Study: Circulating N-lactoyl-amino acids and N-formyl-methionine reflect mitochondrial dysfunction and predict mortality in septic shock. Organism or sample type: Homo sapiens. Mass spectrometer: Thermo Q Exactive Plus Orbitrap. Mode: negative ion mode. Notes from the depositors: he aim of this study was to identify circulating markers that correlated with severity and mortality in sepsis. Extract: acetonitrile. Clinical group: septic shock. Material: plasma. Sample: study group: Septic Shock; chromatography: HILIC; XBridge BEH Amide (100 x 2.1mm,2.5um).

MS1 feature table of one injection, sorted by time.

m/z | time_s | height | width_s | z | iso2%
136.028 | 191 | 1.3e5 | 8 | - | -
581.241 | 191 | 1.2e5 | 8 | 1 | -
161.842 | 191 | 1.0e5 | 14 | - | -
328.756 | 191 | 9.4e4 | 11 | - | -
443.257 | 191 | 9.0e4 | 18 | - | -
272.795 | 191 | 8.9e4 | 11 | - | -
129.014 | 191 | 8.8e4 | 12 | - | -
344.730 | 191 | 8.3e4 | 11 | - | -
356.140 | 191 | 7.9e4 | 6 | - | -
162.866 | 191 | 7.3e4 | 12 | - | -
531.273 | 191 | 6.6e4 | 11 | - | -
281.020 | 191 | 6.5e4 | 5 | - | -
324.762 | 191 | 6.3e4 | 11 | - | -
342.078 | 191 | 6.2e4 | 13 | - | -
282.033 | 191 | 5.9e4 | 10 | - | -
165.838 | 191 | 5.4e4 | 11 | - | -
87.020 | 191 | 5.4e4 | 21 | - | -
228.813 | 191 | 5.4e4 | 9 | - | -
400.692 | 191 | 5.0e4 | 7 | - | -
501.227 | 191 | 4.9e4 | 9 | - | -
442.142 | 191 | 4.9e4 | 14 | - | -
132.020 | 191 | 4.6e4 | 105 | - | -
257.819 | 191 | 4.1e4 | 7 | - | -
302.065 | 191 | 3.7e4 | 9 | - | -
336.044 | 191 | 3.4e4 | 5 | - | -
111.020 | 193 | 6.2e5 | 9 | - | -
149.045 | 193 | 5.0e5 | 11 | 1 | -
99.009 | 193 | 4.7e5 | 42 | - | -
315.042 | 193 | 4.7e5 | 13 | 1 | -
169.834 | 193 | 4.5e5 | 13 | - | -
268.801 | 193 | 4.4e5 | 11 | - | -
495.296 | 193 | 4.3e5 | 20 | 1 | -
135.895 | 193 | 3.9e5 | 15 | - | -
210.932 | 193 | 3.6e5 | 12 | - | -
293.997 | 193 | 3.3e5 | 8 | - | -
188.035 | 193 | 3.2e5 | 8 | - | -
270.798 | 193 | 3.1e5 | 9 | - | -
98.967 | 193 | 3.1e5 | 13 | - | -
481.185 | 193 | 2.9e5 | 7 | 1 | -
147.030 | 193 | 2.2e5 | 12 | - | -
280.037 | 193 | 2.0e5 | 8 | - | -
92.026 | 193 | 2.0e5 | 13 | - | -
175.025 | 193 | 1.8e5 | 11 | - | -
222.968 | 193 | 1.6e5 | 14 | - | -
343.995 | 193 | 1.6e5 | 12 | - | -
371.105 | 193 | 1.4e5 | 14 | - | -
246.044 | 193 | 1.3e5 | 8 | - | -
110.025 | 193 | 1.3e5 | 9 | - | -
286.772 | 193 | 1.2e5 | 11 | - | -
271.041 | 193 | 1.2e5 | 11 | - | -
182.032 | 193 | 1.2e5 | 13 | - | -
282.778 | 193 | 1.1e5 | 11 | - | -
262.620 | 193 | 1.1e5 | 14 | 2 | -
178.042 | 193 | 1.0e5 | 7 | - | -
509.276 | 193 | 1.0e5 | 22 | - | -
398.104 | 193 | 1.0e5 | 9 | - | -
194.046 | 193 | 8.5e4 | 13 | - | -
313.120 | 193 | 8.5e4 | 11 | - | -
144.045 | 193 | 8.0e4 | 11 | - | -
111.009 | 193 | 7.9e4 | 15 | - | -
140.035 | 193 | 7.7e4 | 9 | - | -
83.014 | 193 | 7.5e4 | 11 | - | -
122.976 | 193 | 7.5e4 | 12 | - | -
311.071 | 193 | 7.5e4 | 8 | - | -
373.101 | 193 | 7.4e4 | 9 | - | -
346.098 | 193 | 7.1e4 | 7 | - | -
311.912 | 193 | 6.3e4 | 12 | - | -
158.021 | 193 | 6.1e4 | 12 | - | -
152.035 | 193 | 5.8e4 | 13 | - | -
127.897 | 193 | 5.6e4 | 24 | - | -
200.056 | 193 | 5.5e4 | 9 | - | -
402.087 | 193 | 5.4e4 | 13 | - | -
385.009 | 193 | 5.3e4 | 6 | - | -
327.067 | 193 | 5.1e4 | 12 | - | -
202.961 | 193 | 4.9e4 | 11 | - | -
330.754 | 193 | 4.9e4 | 7 | - | -
300.039 | 193 | 4.8e4 | 7 | - | -
178.062 | 193 | 4.6e4 | 30 | - | -
136.892 | 194 | 8.6e5 | 15 | - | -
166.835 | 194 | 7.7e5 | 13 | - | -
161.009 | 194 | 7.2e5 | 17 | - | -
214.028 | 194 | 5.9e5 | 9 | 1 | 31
71.014 | 194 | 5.4e5 | 18 | - | -
167.837 | 194 | 4.2e5 | 12 | - | -
266.804 | 194 | 2.8e5 | 11 | - | -
265.061 | 194 | 2.6e5 | 11 | - | -
193.062 | 194 | 2.3e5 | 12 | - | -
257.078 | 194 | 1.9e5 | 8 | - | -
170.997 | 194 | 1.8e5 | 9 | - | -
304.130 | 194 | 1.4e5 | 14 | - | -
275.036 | 194 | 1.3e5 | 12 | - | -
291.075 | 194 | 1.3e5 | 7 | - | -
326.759 | 194 | 1.3e5 | 9 | - | -
255.135 | 194 | 1.2e5 | 12 | - | -
137.892 | 194 | 1.2e5 | 13 | - | -
159.845 | 194 | 1.2e5 | 13 | - | -
209.934 | 194 | 9.9e4 | 11 | - | -
383.013 | 194 | 9.7e4 | 6 | - | -
300.068 | 194 | 9.3e4 | 11 | - | -
217.027 | 194 | 8.9e4 | 9 | - | -
112.047 | 194 | 8.2e4 | 7 | - | -
239.040 | 194 | 8.0e4 | 6 | - | -
273.057 | 194 | 7.0e4 | 9 | - | -
386.716 | 194 | 6.4e4 | 9 | - | -
293.073 | 194 | 6.1e4 | 6 | - | -
384.718 | 194 | 6.0e4 | 11 | - | -
199.001 | 194 | 6.0e4 | 14 | - | -
329.064 | 194 | 5.7e4 | 6 | - | -
349.033 | 194 | 5.4e4 | 8 | - | -
149.987 | 194 | 5.4e4 | 12 | - | -
112.091 | 194 | 5.3e4 | 5 | - | -
112.896 | 194 | 5.3e4 | 12 | - | -
186.002 | 194 | 5.2e4 | 8 | - | -
277.033 | 194 | 5.1e4 | 11 | - | -
444.674 | 194 | 4.7e4 | 6 | - | -
460.648 | 194 | 4.7e4 | 8 | - | -
291.084 | 194 | 4.6e4 | 11 | - | -
199.011 | 194 | 4.6e4 | 9 | - | -
182.028 | 194 | 4.1e4 | 8 | - | -
442.677 | 194 | 4.1e4 | 6 | - | -
92.958 | 194 | 3.8e4 | 15 | - | -
263.063 | 195 | 8.4e5 | 11 | - | -
190.054 | 195 | 7.3e5 | 31 | 1 | -
176.039 | 195 | 5.7e5 | 31 | - | -
220.971 | 195 | 4.5e5 | 13 | - | -
134.061 | 195 | 4.4e5 | 8 | - | -
160.842 | 195 | 2.6e5 | 45 | - | -
276.978 | 195 | 2.3e5 | 11 | - | -
188.093 | 195 | 2.1e5 | 13 | - | -
465.249 | 195 | 2.0e5 | 13 | 1 | -
219.037 | 195 | 1.8e5 | 13 | - | -
158.939 | 195 | 1.7e5 | 18 | - | -
197.046 | 195 | 1.5e5 | 20 | - | -
125.900 | 195 | 1.5e5 | 22 | - | -
313.057 | 195 | 1.3e5 | 9 | - | -
260.140 | 195 | 1.3e5 | 14 | - | -
136.863 | 195 | 1.2e5 | 44 | - | -
257.043 | 195 | 1.1e5 | 11 | - | -
259.130 | 195 | 9.9e4 | 13 | - | -
261.087 | 195 | 9.8e4 | 6 | - | -
278.975 | 195 | 9.7e4 | 9 | - | -
526.248 | 195 | 9.0e4 | 8 | - | -
329.152 | 195 | 8.8e4 | 9 | - | -
301.051 | 195 | 8.5e4 | 11 | - | -
243.028 | 195 | 8.3e4 | 9 | - | -
249.088 | 195 | 7.9e4 | 14 | - | -
179.048 | 195 | 7.5e4 | 8 | - | -
200.986 | 195 | 6.9e4 | 15 | - | -
278.887 | 195 | 6.6e4 | 5 | - | -
184.005 | 195 | 6.6e4 | 8 | - | -
186.077 | 195 | 6.3e4 | 14 | - | -
221.053 | 195 | 6.0e4 | 11 | - | -
419.220 | 195 | 6.0e4 | 8 | - | -
280.938 | 195 | 5.7e4 | 12 | - | -
127.026 | 195 | 5.7e4 | 13 | - | -
277.096 | 195 | 5.5e4 | 9 | - | -
231.028 | 195 | 4.8e4 | 11 | - | -
122.036 | 195 | 4.5e4 | 19 | - | -
132.030 | 195 | 4.4e4 | 7 | - | -
245.025 | 195 | 4.1e4 | 6 | - | -
273.038 | 195 | 4.1e4 | 6 | - | -
217.012 | 195 | 3.9e4 | 9 | - | -
197.032 | 195 | 3.9e4 | 5 | - | -
348.120 | 195 | 3.6e4 | 11 | - | -
346.118 | 195 | 3.2e4 | 12 | - | -
132.868 | 196 | 4.6e5 | 45 | - | -
168.832 | 196 | 3.1e5 | 13 | - | -
312.909 | 196 | 2.4e5 | 14 | 1 | 43
93.010 | 196 | 1.7e5 | 241 | - | -
113.049 | 196 | 1.6e5 | 9 | - | -
115.004 | 196 | 1.3e5 | 23 | - | -
292.071 | 196 | 1.1e5 | 9 | - | -
175.001 | 196 | 8.4e4 | 9 | - | -
135.045 | 196 | 8.0e4 | 13 | - | -
163.040 | 196 | 7.9e4 | 13 | - | -
159.030 | 196 | 7.8e4 | 31 | - | -
172.098 | 196 | 7.1e4 | 29 | - | -
149.025 | 196 | 7.1e4 | 9 | - | -
262.060 | 196 | 5.6e4 | 12 | - | -
294.068 | 196 | 5.4e4 | 5 | - | -
86.033 | 196 | 4.5e4 | 14 | - | -
277.978 | 196 | 4.1e4 | 10 | - | -
259.040 | 196 | 4.1e4 | 9 | - | -
192.088 | 196 | 4.0e4 | 15 | - | -
208.061 | 196 | 3.7e4 | 7 | - | -
300.968 | 196 | 3.5e4 | 16 | - | -
181.000 | 197 | 5.9e5 | 16 | 1 | -
162.839 | 197 | 2.6e5 | 46 | 1 | -
134.865 | 197 | 2.6e5 | 44 | - | -
166.984 | 197 | 1.2e5 | 17 | - | -
250.982 | 197 | 5.8e4 | 12 | - | -
221.970 | 197 | 4.5e4 | 14 | - | -
514.302 | 197 | 4.0e4 | 8 | - | -
199.007 | 197 | 3.5e4 | 14 | - | -
510.279 | 197 | 3.5e4 | 23 | - | -
164.058 | 198 | 6.3e5 | 8 | 1 | -
330.919 | 198 | 4.8e5 | 16 | 1 | 38
200.035 | 198 | 1.5e5 | 8 | - | -
329.923 | 198 | 1.3e5 | 14 | - | -
277.090 | 198 | 6.6e4 | 12 | - | -
